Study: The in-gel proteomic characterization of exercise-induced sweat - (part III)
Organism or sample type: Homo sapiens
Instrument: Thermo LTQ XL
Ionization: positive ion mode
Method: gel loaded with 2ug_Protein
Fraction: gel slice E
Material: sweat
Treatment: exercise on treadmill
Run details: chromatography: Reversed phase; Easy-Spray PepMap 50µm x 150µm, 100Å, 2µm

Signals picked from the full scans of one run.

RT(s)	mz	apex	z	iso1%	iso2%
3422	1545.642	1.0e4	-	-	-
3422	607.402	4.9e3	-	-	-
3422	579.350	3.9e3	-	-	-
3430	372.100	4.6e3	-	-	-
3430	369.122	4.4e3	-	-	-
3438	1237.314	4.3e3	-	-	-
3438	1806.075	2.8e3	-	-	-
3446	393.297	4.6e3	-	-	-
3446	417.032	3.5e3	-	-	-
3454	359.028	3.0e4	-	-	-
3462	373.080	3.1e3	-	-	-
3470	1378.833	4.6e4	-	-	-
3470	1837.439	3.8e4	-	-	-
3470	871.430	2.1e4	-	-	-
3470	1301.308	8.0e3	-	-	-
3470	1294.975	6.6e3	-	-	-
3470	1115.975	6.6e3	-	-	-
3470	859.390	5.6e3	2	115	-
3478	1196.605	6.1e4	1	53	-
3478	939.466	2.1e4	1	36	-
3478	1112.780	1.9e4	-	-	-
3478	1309.688	1.9e4	-	-	-
3478	1292.840	1.7e4	-	-	-
3478	1139.584	1.6e4	1	50	-
3478	1380.727	1.5e4	-	-	-
3478	1200.075	1.5e4	2	139	-
3478	1299.595	1.5e4	2	167	-
3478	1353.106	1.4e4	-	-	-
3478	1052.550	1.2e4	-	-	-
3478	1113.381	1.1e4	-	-	-
3478	912.474	9.6e3	2	103	-
3478	371.315	9.5e3	-	-	-
3478	1116.380	8.4e3	-	-	-
3478	1306.305	8.3e3	-	-	-
3486	1087.577	7.4e4	1	62	-
3486	561.359	2.8e4	-	-	-
3486	1292.339	2.6e4	1	27	-
3486	1299.843	2.4e4	2	79	-
3486	1202.609	2.0e4	-	-	-
3486	704.870	1.9e4	2	57	-
3486	1292.087	1.6e4	2	157	-
3486	1203.110	1.4e4	-	-	-
3486	770.910	1.3e4	2	73	-
3486	1062.006	1.0e4	2	91	-
3486	1298.547	8.1e3	2	171	-
3486	381.225	6.9e3	-	-	-
3486	407.203	5.5e3	-	-	-
3486	1353.356	4.9e3	-	-	-
3486	469.255	4.2e3	-	-	-
3493	1298.802	1.3e4	-	-	-
3493	573.262	1.0e4	3	79	-
3493	544.290	8.1e3	-	-	-
3493	800.722	7.3e3	-	-	-
3493	367.210	6.4e3	-	-	-
3493	353.230	5.9e3	-	-	-
3501	686.469	4.1e4	-	-	-
3501	351.216	2.6e4	-	-	-
3507	448.910	1.3e4	-	-	-
3507	487.323	3.0e3	-	-	-
3514	397.257	9.1e3	-	-	-
3514	409.256	4.1e3	-	-	-
3521	369.263	2.6e4	-	-	-
3528	662.304	2.2e5	-	-	-
3528	465.341	9.4e4	1	26	-
3528	523.383	6.1e4	1	24	-
3528	408.303	3.0e4	-	-	-
3528	581.425	2.9e4	1	36	-
3528	483.352	1.5e4	-	-	-
3528	639.467	1.1e4	-	-	-
3528	712.250	3.4e3	-	-	-
3536	367.246	1.0e4	-	-	-
3536	663.430	9.5e3	-	-	-
3536	649.412	8.9e3	-	-	-
3544	707.454	1.3e4	-	-	-
3544	931.517	4.2e3	1	37	-
3553	853.584	1.2e5	1	49	13
3553	603.408	1.6e4	-	-	-
3553	832.607	1.2e4	-	-	-
3553	765.495	7.7e3	1	37	-
3553	780.511	1.9e3	-	-	-
3553	989.558	1.8e3	-	-	-
3561	911.626	8.5e4	1	52	15
3561	906.671	5.7e4	1	48	14
3561	823.538	6.4e3	-	-	-
3561	890.649	5.0e3	-	-	-
3570	970.671	3.1e4	-	-	-
3570	661.449	3.8e3	-	-	-
3570	881.578	2.3e3	-	-	-
3578	505.333	5.6e3	1	26	-
3578	551.354	2.6e3	-	-	-
3578	565.382	6.6e2	-	-	-
3587	561.359	3.4e3	-	-	-
3587	693.437	1.2e3	-	-	-
3587	624.426	9.3e2	-	-	-
3587	675.427	6.9e2	-	-	-
3595	621.417	7.3e4	1	33	-
3595	1080.797	2.5e4	1	61	25
3595	533.328	1.1e3	-	-	-
3604	352.339	2.5e4	1	18	-
3604	1146.325	4.3e3	1	102	105
